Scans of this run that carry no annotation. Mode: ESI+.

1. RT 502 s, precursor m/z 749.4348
(747.5598,125)
(746.6682,181)
(742.7889,115)
(669.4392,125)
(651.4767,141)
(649.4731,166)
(648.4680,181)
(647.4652,281)
(645.5226,110)
(645.4556,131)
(631.4579,131)
(630.4624,432)
(629.4590,999)
(585.4305,151)
(541.4001,151)
(529.9631,110)
(387.8072,131)
(353.1477,151)
(309.1363,141)
(263.1552,110)
(239.0842,271)
(203.1585,105)
(199.1095,105)
(185.1291,105)
(173.1534,226)
(164.0821,110)
(142.9443,146)
(111.1178,105)

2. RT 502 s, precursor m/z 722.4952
(720.5332,83)
(703.5593,60)
(647.4805,107)
(643.5248,215)
(642.5131,999)
(626.5093,131)
(625.4844,113)
(474.1349,57)
(425.2461,63)
(416.3634,69)
(400.3179,60)
(400.2662,63)
(373.2254,60)
(350.2265,66)
(343.3200,63)
(337.1132,72)
(329.2599,72)
(320.2528,63)
(297.2864,60)
(213.1311,72)
(211.1302,57)
(209.0208,57)
(188.1604,57)
(173.1220,57)
(154.0903,75)
(145.1227,119)
(133.0868,72)
(117.0901,66)

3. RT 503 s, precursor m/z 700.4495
(685.3425,94)
(680.4639,70)
(668.4753,98)
(667.4672,87)
(665.4543,70)
(619.4152,192)
(605.4516,171)
(604.4468,461)
(603.4434,999)
(585.4326,356)
(529.2676,77)
(497.3882,94)
(483.3598,129)
(469.3934,84)
(411.2383,147)
(387.1418,80)
(361.0733,98)
(262.2529,73)
(239.1804,73)
(232.1243,87)
(227.1216,66)
(213.1050,70)
(150.0937,77)
(149.0943,66)
(129.9427,70)
(123.1089,70)
(103.0118,70)
(97.0666,66)

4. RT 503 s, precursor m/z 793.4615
(791.5844,159)
(698.3995,118)
(695.4089,118)
(693.5151,241)
(692.5021,259)
(675.5162,153)
(674.4860,323)
(673.4874,999)
(668.1147,129)
(629.4593,135)
(586.4319,135)
(449.3370,118)
(397.1616,112)
(387.2865,129)
(382.1196,118)
(367.2080,112)
(313.2045,217)
(309.2851,229)
(304.1611,141)
(301.0864,135)
(244.0011,112)
(243.1049,123)
(227.1352,159)
(207.0021,135)
(196.1802,135)
(193.0433,147)
(118.0983,112)
(112.0881,112)

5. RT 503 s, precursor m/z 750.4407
(747.5453,87)
(649.4773,112)
(631.4590,196)
(630.4643,514)
(629.4590,999)
(625.4379,130)
(541.4163,94)
(449.3052,87)
(371.1924,83)
(365.1332,134)
(361.2710,112)
(358.2717,83)
(337.1022,109)
(328.2541,87)
(309.2779,94)
(309.1245,101)
(283.1096,76)
(280.0206,80)
(265.0988,91)
(242.1289,80)
(239.0844,203)
(233.1763,87)
(227.1292,76)
(195.0590,167)
(185.0804,80)
(177.0470,80)
(171.1031,76)
(142.9390,76)

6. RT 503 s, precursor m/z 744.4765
(742.5327,46)
(706.5767,50)
(691.4822,48)
(687.3373,58)
(663.4486,56)
(649.4784,43)
(648.4741,695)
(647.4701,999)
(645.5107,48)
(629.4599,215)
(395.3253,50)
(302.0462,46)
(281.1862,41)
(260.2348,41)
(253.1349,48)
(243.1199,43)
(214.1424,46)
(204.9505,43)
(191.1090,43)
(189.1270,48)
(115.1120,43)

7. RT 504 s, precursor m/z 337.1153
(321.3170,999)
(306.1616,551)
(304.3139,347)
(296.2964,449)
(268.2594,469)
(257.2702,388)
(233.2191,490)
(219.2229,571)
(191.1860,551)
(165.1279,388)
(147.1006,408)
(142.1194,326)
(111.1199,408)
(105.0273,449)

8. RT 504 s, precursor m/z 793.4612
(791.5754,168)
(791.5308,217)
(790.6635,84)
(753.2120,96)
(713.5493,116)
(694.5051,84)
(693.4995,357)
(692.5031,285)
(675.4998,84)
(674.4880,337)
(673.4871,999)
(647.4329,84)
(629.4509,100)
(349.2149,80)
(341.2138,148)
(337.0910,76)
(309.2409,116)
(283.1042,80)
(280.1668,76)
(239.0880,76)
(237.0817,84)
(217.2022,80)
(209.1558,88)
(199.1290,80)
(175.0341,100)
(161.1461,84)
(133.0879,100)
(91.0494,92)

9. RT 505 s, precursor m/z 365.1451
(345.2988,874)
(276.9382,791)
(243.0969,957)
(223.1346,999)
(209.1529,916)
(167.0880,916)
(151.0915,874)
(105.0721,832)

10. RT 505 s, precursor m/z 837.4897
(835.5916,147)
(750.4172,282)
(749.4016,134)
(739.0325,141)
(738.5233,160)
(737.5275,243)
(736.5294,403)
(735.5350,128)
(719.4948,192)
(718.5163,557)
(717.5143,999)
(705.3769,333)
(585.4382,141)
(497.3435,128)
(480.3978,141)
(431.3229,134)
(424.8851,141)
(399.2125,128)
(391.2875,147)
(343.3177,166)
(337.1020,122)
(289.0719,122)
(287.1427,134)
(278.0974,128)
(273.1299,147)
(239.0998,269)
(177.1183,179)
(172.9885,122)

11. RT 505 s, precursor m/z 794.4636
(792.5779,164)
(792.4890,90)
(752.8083,94)
(714.5363,86)
(705.3567,135)
(675.4879,242)
(674.4885,405)
(673.4861,999)
(629.4722,82)
(625.4250,82)
(607.4280,106)
(481.2828,86)
(476.3971,86)
(463.2022,90)
(406.2924,86)
(375.2027,90)
(374.8747,106)
(365.1343,82)
(337.1144,102)
(327.1526,102)
(319.2302,82)
(309.1196,131)
(299.2915,78)
(243.1477,86)
(240.0851,102)
(224.0771,78)
(221.0724,90)
(157.0684,90)

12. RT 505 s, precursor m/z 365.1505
(361.4434,558)
(347.3227,588)
(338.8784,588)
(265.1100,558)
(249.0612,588)
(243.1005,470)
(233.1582,617)
(228.0859,793)
(141.1150,999)
(129.0557,588)
(111.1219,646)
(95.0847,676)

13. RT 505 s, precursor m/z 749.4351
(747.5452,123)
(715.1288,113)
(649.4755,164)
(645.4356,128)
(631.4697,128)
(630.4554,527)
(629.4598,999)
(585.4293,113)
(457.3374,108)
(449.3262,154)
(414.2651,169)
(413.2696,323)
(405.2979,133)
(375.2185,118)
(365.1312,128)
(350.8777,118)
(310.2732,179)
(309.2802,133)
(309.1291,195)
(275.1677,123)
(239.0900,348)
(184.8964,113)
(142.9384,108)
(140.0824,108)
(133.0844,102)
(131.0145,108)
(117.0914,113)
(107.0809,102)

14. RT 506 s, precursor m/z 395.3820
(393.2974,999)
(379.3138,175)
(349.1830,161)
(277.2791,161)
(252.0478,190)
(242.2062,168)
(241.2016,168)
(228.1820,161)
(215.1814,211)
(185.1409,153)
(175.0158,161)
(167.1858,139)
(161.1394,204)
(159.1133,139)
(153.1661,153)
(149.0238,211)
(147.1168,146)
(146.1015,168)
(145.1032,284)
(133.0989,139)
(119.0840,255)
(117.0689,146)
(111.1135,139)
(110.0994,153)
(109.0630,139)
(107.0829,248)
(105.0701,270)
(97.1038,408)

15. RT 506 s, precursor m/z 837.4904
(834.6836,155)
(834.6342,155)
(809.8740,196)
(774.5820,206)
(757.5497,144)
(738.5283,268)
(737.5186,412)
(736.5276,536)
(735.5305,165)
(724.1102,206)
(722.4260,196)
(718.9696,144)
(718.5200,155)
(717.5139,999)
(713.8693,206)
(673.4810,484)
(631.4547,165)
(629.4559,134)
(493.3567,299)
(365.7881,268)
(309.1271,155)
(283.2574,144)
(241.0997,247)
(239.0928,196)
(237.1001,196)
(183.0680,227)
(142.9370,227)
(107.0850,196)

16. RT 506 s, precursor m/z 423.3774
(340.2747,231)
(339.2635,215)
(328.2725,407)
(327.2672,999)
(313.2461,127)
(231.2106,131)
(231.1757,119)
(227.1820,158)
(219.2118,123)
(219.1743,158)
(217.1932,177)
(217.1608,127)
(205.1935,219)
(203.1518,177)
(177.1287,123)
(175.1460,127)
(171.1176,231)
(157.1028,131)
(147.1155,154)
(137.1331,142)
(135.1186,169)
(133.1008,442)
(123.1199,173)
(121.1025,165)
(117.0692,138)
(109.1021,154)
(107.0858,250)
(105.0701,165)

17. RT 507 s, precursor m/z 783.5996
(691.4905,106)
(687.5489,105)
(686.5398,131)
(414.2633,143)
(413.2657,528)
(395.3010,57)
(394.2996,420)
(393.2973,999)
(301.1405,55)
(189.0156,51)

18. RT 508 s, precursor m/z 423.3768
(353.2795,67)
(339.2679,232)
(328.2707,262)
(327.2684,999)
(309.2548,82)
(299.2383,89)
(285.2243,66)
(271.2379,120)
(259.2047,140)
(245.2223,76)
(231.2094,65)
(219.1734,252)
(217.1943,133)
(206.1992,65)
(205.1954,86)
(205.1555,75)
(201.1620,92)
(193.1600,107)
(191.1764,106)
(189.1665,60)
(173.1351,75)
(161.1338,103)
(149.1314,65)
(133.1006,66)
(121.1024,93)
(109.1006,107)
(107.0845,107)
(95.0845,97)

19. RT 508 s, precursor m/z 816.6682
(814.6266,201)
(814.5139,130)
(813.5925,188)
(800.6133,162)
(799.6063,207)
(620.4575,136)
(592.9810,136)
(527.3431,143)
(452.8285,143)
(431.2420,136)
(430.2463,305)
(429.2381,999)
(413.2613,246)
(386.3554,136)
(383.3249,123)
(350.2074,143)
(341.3404,149)
(320.8753,136)
(307.2566,136)
(283.2534,123)
(279.1924,136)
(265.1616,123)
(227.1913,136)
(177.1087,156)
(133.0867,162)
(123.1198,130)
(111.0443,143)
(107.0838,123)

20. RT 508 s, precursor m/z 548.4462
(545.3504,369)
(542.8986,450)
(542.3810,549)
(541.4174,229)
(540.9211,278)
(540.4128,999)
(539.9129,999)
(538.6897,188)
(485.3535,295)
(481.8715,188)
(366.7924,180)
(356.7766,205)
(336.7660,180)
(307.7382,188)
(295.2283,328)
(289.2408,196)
(277.2159,287)
(270.2215,221)
(267.9271,180)
(243.1858,238)
(231.1926,319)
(175.1525,180)
(175.1281,336)
(173.1515,639)
(139.0723,238)
(118.0916,213)
(117.0888,196)
(116.1166,188)

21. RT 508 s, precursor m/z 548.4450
(543.3931,121)
(542.8914,354)
(542.3914,228)
(541.4222,113)
(540.9111,315)
(540.4939,87)
(540.4125,753)
(539.9161,999)
(533.3917,76)
(445.3460,79)
(330.2403,113)
(327.7610,87)
(309.2314,87)
(301.2227,73)
(295.2272,176)
(278.2167,73)
(277.2166,84)
(272.1942,97)
(270.2199,71)
(269.7162,147)
(251.1819,89)
(243.1746,68)
(241.1973,115)
(233.1814,68)
(231.1967,178)
(213.1629,92)
(173.1548,386)
(117.0895,87)

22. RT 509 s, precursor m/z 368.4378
(366.1398,999)
(326.2218,235)
(320.3343,223)
(285.0028,235)
(231.1104,306)
(203.1526,235)
(160.0777,282)
(123.1154,247)
(111.1177,223)

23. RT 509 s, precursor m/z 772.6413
(757.5878,266)
(756.5988,999)
(755.5739,766)
(573.2689,366)
(505.3162,433)
(495.3192,366)
(492.3193,383)
(419.2769,316)
(413.2815,316)
(385.3483,250)
(356.0833,283)
(355.2297,350)
(347.2411,532)
(341.3407,582)
(311.2965,333)
(295.0962,350)
(281.0460,366)
(223.1524,333)
(221.1404,316)
(217.9823,350)
(183.2079,416)
(177.1119,350)
(159.1082,333)
(153.1291,316)
(133.0869,366)
(123.1132,316)
(100.0827,316)

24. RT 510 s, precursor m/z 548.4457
(546.3827,81)
(543.3889,103)
(542.8917,219)
(542.3936,353)
(541.9158,74)
(541.4174,123)
(540.9175,193)
(540.4160,699)
(539.9125,999)
(533.4602,94)
(463.3677,77)
(406.3107,79)
(347.2697,72)
(327.7549,140)
(301.2183,96)
(299.2406,138)
(298.7379,85)
(295.2284,256)
(277.2131,151)
(269.7173,72)
(243.1752,88)
(231.1980,81)
(185.1326,127)
(175.1346,145)
(173.1530,300)
(117.0874,83)
(116.1145,90)
(115.1124,333)

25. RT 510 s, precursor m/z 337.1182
(276.2372,633)
(266.9810,666)
(265.2556,999)
(202.0829,832)
(189.1597,633)
(125.1383,766)
(115.9860,832)
(115.0756,633)

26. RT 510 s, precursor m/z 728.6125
(725.5320,272)
(712.5665,311)
(711.5602,999)
(710.4998,324)
(621.4485,259)
(570.4789,687)
(531.6483,272)
(517.3784,272)
(485.3345,246)
(473.2258,259)
(430.2953,259)
(424.3934,246)
(418.2394,246)
(414.1873,324)
(413.2734,259)
(385.3675,350)
(375.2058,272)
(365.1350,376)
(342.3568,337)
(337.1062,635)
(222.1408,324)
(211.1560,246)
(185.8871,285)
(156.1727,246)
(155.1804,285)
(133.0844,272)
(125.0622,259)
(109.1045,311)

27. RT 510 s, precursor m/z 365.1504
(344.3056,999)
(279.1029,949)
(181.0346,999)
(107.9632,999)

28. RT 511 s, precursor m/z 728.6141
(725.4802,126)
(713.5605,269)
(712.5622,384)
(711.5631,999)
(710.4766,132)
(570.4580,384)
(521.3928,132)
(503.3025,121)
(477.2305,132)
(462.3894,121)
(453.2472,203)
(385.3657,121)
(371.2266,137)
(358.2112,126)
(356.2346,154)
(338.1109,209)
(337.1021,181)
(309.1871,132)
(281.1227,126)
(249.1082,181)
(177.1067,165)
(175.0875,137)
(155.0987,121)
(148.0811,159)
(143.0773,121)
(133.0876,236)
(127.0757,126)
(125.0933,143)

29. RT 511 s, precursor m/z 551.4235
(549.4287,449)
(548.9257,790)
(548.4225,999)
(543.3928,228)
(542.8976,410)
(542.3905,503)
(540.9102,503)
(540.4157,503)
(539.9141,635)
(539.5011,155)
(482.8586,155)
(445.3169,128)
(443.8368,135)
(347.2786,147)
(298.7419,174)
(295.2197,166)
(278.2225,193)
(277.2171,155)
(270.2203,147)
(269.7217,147)
(233.1739,263)
(231.1988,166)
(175.1296,139)
(174.1560,155)
(173.1548,786)
(159.0882,124)
(117.0915,170)
(115.1141,174)

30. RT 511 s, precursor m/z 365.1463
(317.6746,857)
(296.0977,714)
(277.9879,714)
(227.0211,678)
(201.0497,821)
(164.0870,999)
(158.9979,714)
(149.0262,678)
(98.0642,857)

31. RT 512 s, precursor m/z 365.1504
(285.2748,916)
(269.0087,999)
(247.1759,833)
(225.0364,791)
(141.1126,958)
(123.1132,999)

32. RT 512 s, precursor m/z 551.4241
(549.8897,204)
(549.4291,260)
(548.9285,999)
(548.4271,871)
(543.3946,227)
(542.8909,445)
(542.3889,436)
(540.9161,535)
(540.4163,762)
(540.0151,142)
(539.9115,582)
(539.5016,180)
(532.4096,123)
(527.9813,166)
(330.7513,123)
(330.2597,133)
(327.7642,133)
(298.7427,166)
(289.2419,189)
(272.1937,232)
(270.2264,133)
(269.7131,161)
(233.1727,251)
(231.1938,147)
(173.1535,298)
(151.1134,128)
(117.0922,166)
(115.1140,289)

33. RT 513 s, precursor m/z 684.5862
(682.5403,287)
(668.5481,730)
(667.5342,999)
(667.4764,374)
(605.4842,200)
(511.3953,269)
(497.3747,235)
(407.3647,200)
(401.2134,651)
(386.2199,313)
(383.2076,408)
(371.2228,191)
(327.1985,539)
(293.2072,191)
(277.2162,339)
(251.1238,191)
(245.1403,191)
(230.1684,235)
(227.1278,348)
(221.1415,217)
(219.1109,200)
(171.1421,287)
(133.0878,313)
(129.0918,235)
(128.1561,191)
(125.1000,391)
(121.1024,321)
(76.8967,235)

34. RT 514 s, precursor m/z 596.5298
(593.4541,306)
(593.3945,270)
(581.4949,160)
(580.4901,671)
(579.4830,999)
(563.5284,204)
(493.4274,153)
(491.4403,153)
(406.3594,204)
(405.3707,168)
(385.3653,182)
(358.2942,190)
(341.3417,248)
(327.1963,328)
(309.1920,146)
(301.1932,146)
(298.2606,146)
(293.2788,153)
(275.1644,160)
(269.2535,153)
(177.1110,175)
(153.1685,146)
(152.1540,153)
(150.1326,153)
(141.1103,175)
(133.0864,532)
(127.0780,168)
(100.0827,168)

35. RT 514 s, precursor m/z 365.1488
(243.1055,956)
(166.9982,825)
(147.0812,999)
(105.0354,825)

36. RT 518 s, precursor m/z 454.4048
(451.3450,60)
(438.3835,57)
(437.3812,376)
(436.3806,999)
(414.2805,63)
(413.1805,63)
(411.1945,60)
(411.0454,57)
(406.3699,66)
(395.3646,60)
(361.2619,60)
(357.2411,60)
(323.2303,57)
(299.1986,57)
(285.2816,78)
(283.2577,48)
(264.2742,51)
(255.2808,75)
(196.1338,54)
(179.1099,54)
(155.1012,63)
(154.1214,105)
(153.0898,60)
(141.1225,72)
(136.0874,63)
(123.1066,69)
(122.0639,54)
(95.0847,111)

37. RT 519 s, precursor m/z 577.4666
(575.8901,181)
(575.5228,166)
(575.4298,210)
(575.3940,159)
(571.9162,210)
(571.4162,152)
(569.9423,652)
(569.4407,601)
(568.9310,999)
(541.9019,217)
(387.7638,152)
(386.3033,282)
(330.7441,152)
(330.2562,188)
(328.2575,152)
(298.7384,166)
(270.2201,159)
(269.7091,159)
(243.1725,166)
(233.1764,174)
(231.1963,232)
(230.1594,217)
(217.0821,145)
(191.1639,181)
(173.1534,232)
(141.0866,152)
(135.0989,181)
(130.1580,166)

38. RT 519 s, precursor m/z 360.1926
(286.0443,80)
(198.0251,86)
(164.0768,124)
(163.0758,999)
(119.0855,61)
(107.9673,128)
(105.0348,472)

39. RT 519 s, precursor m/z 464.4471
(448.4070,416)
(447.4037,999)
(425.3032,46)
(421.3583,45)
(405.3655,41)
(359.8500,50)
(341.3358,67)
(340.2009,43)
(253.2941,52)
(243.9451,74)
(239.1434,45)
(195.1220,288)
(177.1077,56)
(176.1169,45)
(141.1620,45)
(141.1150,45)
(134.0955,41)
(133.0862,163)
(113.1340,46)

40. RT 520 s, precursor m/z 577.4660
(575.4120,128)
(574.4738,88)
(572.4031,125)
(571.9149,216)
(571.4168,180)
(570.4435,164)
(569.9433,88)
(569.4340,567)
(569.0242,82)
(568.9329,999)
(484.8529,85)
(419.7819,82)
(405.3270,105)
(371.2408,105)
(347.2671,92)
(298.7369,82)
(291.2173,98)
(278.7310,82)
(269.7202,200)
(233.1783,216)
(231.1968,184)
(212.1771,88)
(193.1399,102)
(175.1273,148)
(173.1528,177)
(136.1083,105)
(117.0883,154)
(115.1131,144)

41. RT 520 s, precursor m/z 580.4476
(578.7262,84)
(578.4502,530)
(577.9503,999)
(577.4471,726)
(572.9284,135)
(572.4097,132)
(571.9205,167)
(571.4131,212)
(569.9402,286)
(569.4374,353)
(568.9324,565)
(560.4958,132)
(480.3891,96)
(429.2815,87)
(327.7570,74)
(301.7178,74)
(293.2125,112)
(292.2223,74)
(277.2062,87)
(269.7213,360)
(251.1871,74)
(250.2041,77)
(243.1743,84)
(214.1597,84)
(173.1544,485)
(117.0933,119)
(115.1107,186)
(115.0743,87)

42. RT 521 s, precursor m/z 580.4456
(578.4520,453)
(578.3817,51)
(577.9484,999)
(577.4484,661)
(577.3932,78)
(571.9142,168)
(571.4126,128)
(569.9426,229)
(569.4361,411)
(568.9335,407)
(405.3219,52)
(386.3061,53)
(359.2694,50)
(347.2854,78)
(328.2575,79)
(309.2269,56)
(298.7391,105)
(272.1995,46)
(269.7173,61)
(243.1758,48)
(241.1987,53)
(233.1743,52)
(231.1958,61)
(175.1327,47)
(174.1568,69)
(173.1535,167)
(117.0898,75)
(115.1105,88)

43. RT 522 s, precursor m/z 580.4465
(578.4488,570)
(577.9474,999)
(577.4457,966)
(572.4146,58)
(571.9181,150)
(571.4130,247)
(570.4424,126)
(569.9393,217)
(569.4346,541)
(568.9337,404)
(356.7889,80)
(328.2603,60)
(327.7650,64)
(298.7410,109)
(289.2372,74)
(272.1996,80)
(270.2198,81)
(269.7177,85)
(243.1762,141)
(234.1769,76)
(233.1770,144)
(231.1940,229)
(175.1644,54)
(175.1311,59)
(174.1579,77)
(173.1520,288)
(117.0899,141)
(115.1109,126)

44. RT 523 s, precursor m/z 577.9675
(576.4283,172)
(572.4075,172)
(571.9121,440)
(571.4116,301)
(570.4876,105)
(569.9396,393)
(569.4371,606)
(568.9312,999)
(327.7603,123)
(301.7201,126)
(299.2424,120)
(298.7391,132)
(296.2321,123)
(289.2363,172)
(277.2171,123)
(270.2201,148)
(269.7169,277)
(241.2047,89)
(233.1758,234)
(231.1944,151)
(227.1950,132)
(214.1544,92)
(175.1326,120)
(174.1559,92)
(173.1547,384)
(117.0910,372)
(115.1102,252)
(101.0956,98)

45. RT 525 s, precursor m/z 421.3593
(403.3376,62)
(325.2556,105)
(311.2359,72)
(307.2346,69)
(293.1754,86)
(260.2124,79)
(243.1701,76)
(231.1764,110)
(218.1627,198)
(217.2021,65)
(217.1590,999)
(203.1403,57)
(199.1460,60)
(191.1784,105)
(179.0819,65)
(173.1338,105)
(161.1319,88)
(159.1161,163)
(151.0940,62)
(149.0238,217)
(147.1174,96)
(133.0971,91)
(123.0825,100)
(119.0851,210)
(117.0721,60)
(108.0521,60)
(105.0668,96)
(91.0514,91)

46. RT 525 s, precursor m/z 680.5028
(677.4739,102)
(665.4573,156)
(664.4572,717)
(663.4538,999)
(608.3920,139)
(607.3960,188)
(496.2769,221)
(495.2698,369)
(440.2057,287)
(439.2044,799)
(411.2795,90)
(384.1462,410)
(383.2281,98)
(383.1428,692)
(378.2934,90)
(365.1357,340)
(339.3363,90)
(337.1036,151)
(329.0976,98)
(328.0837,111)
(327.0774,471)
(312.8000,98)
(284.2652,98)
(251.0461,274)
(191.0788,90)
(183.0950,98)
(135.0805,102)
(105.0714,213)

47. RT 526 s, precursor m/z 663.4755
(661.9392,262)
(661.4756,474)
(619.5472,262)
(608.3898,424)
(607.3971,500)
(495.2650,362)
(461.3900,250)
(441.3025,312)
(439.2030,662)
(424.3609,350)
(423.3557,375)
(391.8070,262)
(389.3002,275)
(387.2435,350)
(383.3215,312)
(383.1382,999)
(376.3970,275)
(355.0801,312)
(328.0862,375)
(327.0789,799)
(326.9802,275)
(309.2446,250)
(301.2071,275)
(267.1599,275)
(251.0453,474)
(227.1232,250)
(221.0903,262)
(105.0660,262)

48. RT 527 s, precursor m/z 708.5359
(705.5627,123)
(678.3387,91)
(664.4542,292)
(663.4520,999)
(609.3970,77)
(608.4045,98)
(607.3882,81)
(551.3362,116)
(544.3206,95)
(507.4012,77)
(496.2683,144)
(495.2563,155)
(441.2061,95)
(440.2105,148)
(439.2010,517)
(431.0712,81)
(384.1420,165)
(383.1388,573)
(365.1306,246)
(337.2371,91)
(328.0753,204)
(327.0780,172)
(291.2286,74)
(277.9251,81)
(269.7136,95)
(227.0392,67)
(212.1308,81)
(139.0747,67)

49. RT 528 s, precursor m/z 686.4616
(683.5684,351)
(666.4652,999)
(665.4688,463)
(653.4960,463)
(635.4540,351)
(633.4995,333)
(612.4266,407)
(608.4134,370)
(603.4279,315)
(516.0679,351)
(498.4127,425)
(462.3170,351)
(439.2050,296)
(406.3268,389)
(402.3011,370)
(387.2403,315)
(380.2213,370)
(369.2291,277)
(335.2684,444)
(329.0794,592)
(328.0739,370)
(327.0915,351)
(327.0016,370)
(229.1501,425)
(227.1293,333)
(217.1231,351)
(197.1476,389)
(173.0827,351)

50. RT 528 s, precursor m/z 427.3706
(413.3788,51)
(412.3527,51)
(411.3628,104)
(411.2310,53)
(410.3480,404)
(409.3475,999)
(391.3350,79)
(321.6668,51)
(299.1541,60)
(269.1919,123)
(267.1714,51)
(233.1248,84)
(215.1415,55)
(185.1345,53)
(181.1007,58)
(173.0987,82)
(165.9209,51)
(161.1411,60)
(157.1018,65)
(149.0214,53)
(145.1000,87)
(145.0652,55)
(143.0852,104)
(123.1199,51)
(121.1009,60)
(116.0546,51)
(109.1004,89)
(101.0597,51)

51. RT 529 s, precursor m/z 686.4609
(683.4267,560)
(667.5720,560)
(667.0615,511)
(665.4615,852)
(538.3027,487)
(505.7054,633)
(481.4139,536)
(413.2737,463)
(409.2699,463)
(402.1537,463)
(398.3313,463)
(387.2317,487)
(370.3043,463)
(328.0920,999)
(308.1093,511)
(306.8856,463)
(292.1665,487)
(268.1617,511)
(267.1209,487)
(261.1208,585)
(234.0760,487)
(227.1283,974)
(226.9494,463)
(163.0751,585)
(131.0851,487)
(109.1025,585)
(101.0937,463)
(99.0630,463)

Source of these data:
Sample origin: Homo sapiens
Instrument: maXis
Material: skin swab
Study: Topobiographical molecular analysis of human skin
